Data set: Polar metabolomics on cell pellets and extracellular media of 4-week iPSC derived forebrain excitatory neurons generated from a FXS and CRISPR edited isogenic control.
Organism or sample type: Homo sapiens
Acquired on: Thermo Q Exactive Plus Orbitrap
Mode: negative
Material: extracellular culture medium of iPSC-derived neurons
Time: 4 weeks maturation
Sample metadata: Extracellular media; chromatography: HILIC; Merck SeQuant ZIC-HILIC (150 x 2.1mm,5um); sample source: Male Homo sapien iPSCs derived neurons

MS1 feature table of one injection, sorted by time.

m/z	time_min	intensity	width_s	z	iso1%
176.093	4.31	1.2e5	6	-	-
221.068	4.31	1.1e5	4	-	-
141.020	4.31	1.1e5	6	-	-
195.067	4.31	1.0e5	7	-	-
186.067	4.31	1.0e5	13	-	-
123.038	4.31	9.3e4	6	-	-
163.050	4.31	9.3e4	7	-	-
110.071	4.31	8.7e4	14	-	-
198.088	4.35	1.8e5	16	-	-
249.055	4.35	1.6e5	18	1	6
121.028	4.38	3.3e5	17	-	-
117.019	4.38	3.1e5	6	-	-
83.013	4.38	8.6e4	9	-	-
122.966	4.40	9.5e4	25	-	-
215.009	4.40	8.6e4	20	-	-
240.085	4.43	1.0e5	16	-	-
194.905	4.43	9.8e4	33	-	-
259.120	4.45	2.6e5	19	-	-
117.055	4.47	1.6e5	30	-	-
185.154	4.47	1.0e5	52	-	-
154.086	4.47	9.7e4	35	-	-
84.950	4.50	1.7e5	10	-	-
243.081	4.50	1.5e5	16	-	-
100.984	4.50	1.4e5	59	-	-
82.953	4.52	3.9e5	13	-	-
258.921	4.52	9.7e4	48	-	-
235.076	4.57	3.3e5	20	-	-
106.043	4.57	1.4e5	14	-	-
173.957	4.57	1.2e5	20	-	-
76.003	4.59	6.0e5	7	-	-
94.003	4.59	5.5e5	7	-	-
76.987	4.59	3.4e5	7	-	-
104.024	4.59	3.3e5	7	-	-
115.014	4.59	2.8e5	13	-	-
154.946	4.59	2.8e5	79	-	-
84.019	4.59	2.0e5	4	-	-
106.036	4.59	1.7e5	16	-	-
130.050	4.59	1.7e5	19	-	-
72.992	4.59	1.7e5	9	-	-
124.014	4.59	1.5e5	6	-	-
106.043	4.59	1.4e5	13	-	-
139.014	4.59	1.3e5	6	-	-
139.061	4.59	1.3e5	19	-	-
121.003	4.59	1.3e5	6	-	-
103.998	4.59	1.2e5	30	-	-
163.069	4.59	1.1e5	10	-	-
192.088	4.59	1.1e5	12	-	-
85.003	4.59	1.1e5	10	-	-
96.032	4.59	1.0e5	10	-	-
163.025	4.59	9.9e4	10	-	-
93.019	4.59	9.2e4	10	-	-
110.071	4.59	9.1e4	19	-	-
125.054	4.59	8.8e4	6	-	-
181.050	4.62	3.5e5	16	-	-
134.054	4.62	1.2e5	10	-	-
115.058	4.62	9.0e4	22	-	-
121.028	4.64	3.2e5	6	-	-
190.036	4.64	1.2e5	23	-	-
123.044	4.64	8.8e4	26	-	-
144.102	4.67	8.9e4	12	-	-
117.020	4.69	5.4e5	10	-	-
144.019	4.69	2.1e5	13	-	-
141.020	4.69	1.9e5	6	-	-
146.046	4.69	1.7e5	11	-	-
217.084	4.69	1.6e5	7	-	-
186.067	4.69	1.5e5	9	-	-
239.069	4.69	1.5e5	5	-	-
186.041	4.69	1.4e5	9	-	-
119.048	4.69	1.4e5	19	-	-
216.052	4.69	1.4e5	14	-	-
215.057	4.69	1.3e5	29	-	-
227.093	4.69	1.2e5	7	-	-
92.013	4.69	1.2e5	13	-	-
163.051	4.69	1.2e5	6	-	-
273.111	4.69	1.2e5	7	-	-
250.085	4.69	1.2e5	4	-	-
145.059	4.69	1.2e5	9	-	-
182.056	4.69	1.2e5	17	-	-
175.098	4.69	1.1e5	20	-	-
226.085	4.69	1.1e5	7	-	-
254.116	4.69	1.1e5	9	-	-
129.045	4.69	1.1e5	6	-	-
199.081	4.69	1.1e5	24	-	-
224.057	4.69	9.8e4	4	-	-
256.095	4.69	9.6e4	7	-	-
160.087	4.69	9.6e4	9	-	-
233.104	4.69	9.4e4	6	-	-
233.068	4.69	8.6e4	6	-	-
215.068	4.71	1.6e5	14	-	-
195.067	4.71	1.4e5	7	-	-
158.081	4.71	1.2e5	69	-	-
176.065	4.71	1.1e5	9	-	-
391.126	4.74	2.2e5	20	-	-
120.032	4.74	1.4e5	6	-	-
135.970	4.74	1.2e5	66	-	-
244.120	4.74	1.2e5	7	-	-
276.101	4.74	1.1e5	6	-	-
272.116	4.74	8.6e4	7	-	-
170.996	4.76	2.9e5	44	-	-
227.080	4.76	1.3e5	10	-	-
306.058	4.79	4.4e5	14	1	11
169.097	4.79	4.4e5	30	-	-
164.002	4.79	3.0e5	16	-	-
375.160	4.79	2.3e5	12	-	-
367.107	4.79	1.7e5	13	-	-
140.071	4.79	1.4e5	14	-	-
132.867	4.79	1.3e5	11	-	-
238.128	4.79	1.3e5	21	-	-
236.105	4.79	1.0e5	34	-	-
326.125	4.81	4.8e5	13	1	17
339.039	4.81	2.0e5	20	-	-
220.084	4.81	1.6e5	3	-	-
451.134	4.81	1.5e5	7	1	8
312.172	4.81	1.3e5	29	-	-
539.198	4.81	1.1e5	15	1	18
136.990	4.81	9.9e4	8	-	-
97.045	4.81	9.7e4	11	-	-
353.115	4.81	9.1e4	20	-	-
148.070	4.81	8.5e4	11	-	-
417.102	4.81	9.8e4	29	-	-
165.068	4.83	6.9e5	13	-	-
170.091	4.83	5.5e5	14	-	-
265.148	4.83	3.6e5	21	1	13
401.133	4.83	2.0e5	10	-	-
146.060	4.83	1.7e5	11	-	-
135.011	4.83	1.6e5	21	-	-
294.179	4.83	1.4e5	46	-	-
222.030	4.83	1.0e5	10	-	-
151.039	4.83	1.0e5	10	-	-
364.034	4.83	1.0e5	14	-	-
329.151	4.84	1.2e5	7	-	-
325.185	4.86	6.6e5	85	-	-
416.098	4.86	6.0e5	30	-	-
204.064	4.86	4.1e5	21	-	-
538.194	4.86	3.5e5	12	-	-
192.066	4.86	3.4e5	17	-	-
72.008	4.86	2.8e5	16	-	-
186.113	4.86	2.4e5	18	-	-
208.934	4.86	2.2e5	17	-	-
118.065	4.86	2.0e5	14	-	-
170.081	4.86	1.3e5	23	-	-
116.071	4.88	7.6e5	80	-	-
164.138	4.88	3.5e5	6	-	-
221.104	4.88	3.4e5	17	-	-
282.111	4.88	2.2e5	12	-	-
205.061	4.88	1.9e5	8	-	-
232.924	4.88	1.8e5	24	-	-
152.071	4.88	1.8e5	14	-	-
308.127	4.88	1.7e5	4	-	-
296.127	4.88	1.5e5	7	-	-
281.116	4.88	1.5e5	21	-	-
254.105	4.88	1.5e5	12	-	-
197.057	4.88	1.5e5	6	-	-
238.073	4.88	1.5e5	6	-	-
285.111	4.88	1.4e5	13	-	-
278.116	4.88	1.4e5	31	-	-
241.121	4.88	1.3e5	4	-	-
294.111	4.88	1.3e5	13	-	-
256.084	4.88	1.3e5	4	-	-
271.132	4.88	1.3e5	4	-	-
224.058	4.88	1.2e5	4	-	-
229.073	4.88	1.1e5	14	-	-
385.071	4.88	1.0e5	11	-	-
269.079	4.88	9.9e4	6	-	-
270.100	4.88	9.2e4	4	-	-
290.116	4.88	9.2e4	4	-	-
292.132	4.88	9.1e4	4	-	-
229.120	4.88	8.7e4	4	-	-
266.105	4.88	8.5e4	4	-	-
117.020	4.90	7.3e5	6	-	-
196.062	4.90	6.4e5	40	-	-
200.094	4.90	5.9e5	47	-	-
132.019	4.90	5.0e5	30	-	-
140.046	4.90	4.9e5	7	-	-
158.054	4.90	2.7e5	47	-	-
207.088	4.90	2.2e5	7	-	-
123.030	4.90	2.2e5	8	-	-
160.070	4.90	2.1e5	26	-	-
123.066	4.90	2.0e5	47	-	-
151.070	4.90	1.9e5	18	-	-
102.055	4.90	1.5e5	67	-	-
186.041	4.90	1.4e5	18	-	-
326.188	4.90	1.4e5	28	-	-
199.098	4.90	1.3e5	6	-	-
263.105	4.90	1.3e5	6	-	-
340.033	4.90	1.1e5	18	-	-
336.899	4.90	1.0e5	23	-	-
188.046	4.90	9.4e4	7	-	-
227.080	4.90	8.7e4	4	-	-
260.079	4.90	8.6e4	4	-	-
515.107	4.91	1.9e5	12	-	-
94.003	4.93	7.2e5	6	-	-
104.024	4.93	4.5e5	7	-	-
243.100	4.93	4.2e5	6	-	-
176.057	4.93	3.9e5	34	-	-
162.055	4.93	3.8e5	21	-	-
164.058	4.93	3.6e5	18	-	-
93.044	4.93	3.0e5	4	-	-
257.116	4.93	2.9e5	7	-	-
227.105	4.93	2.6e5	30	-	-
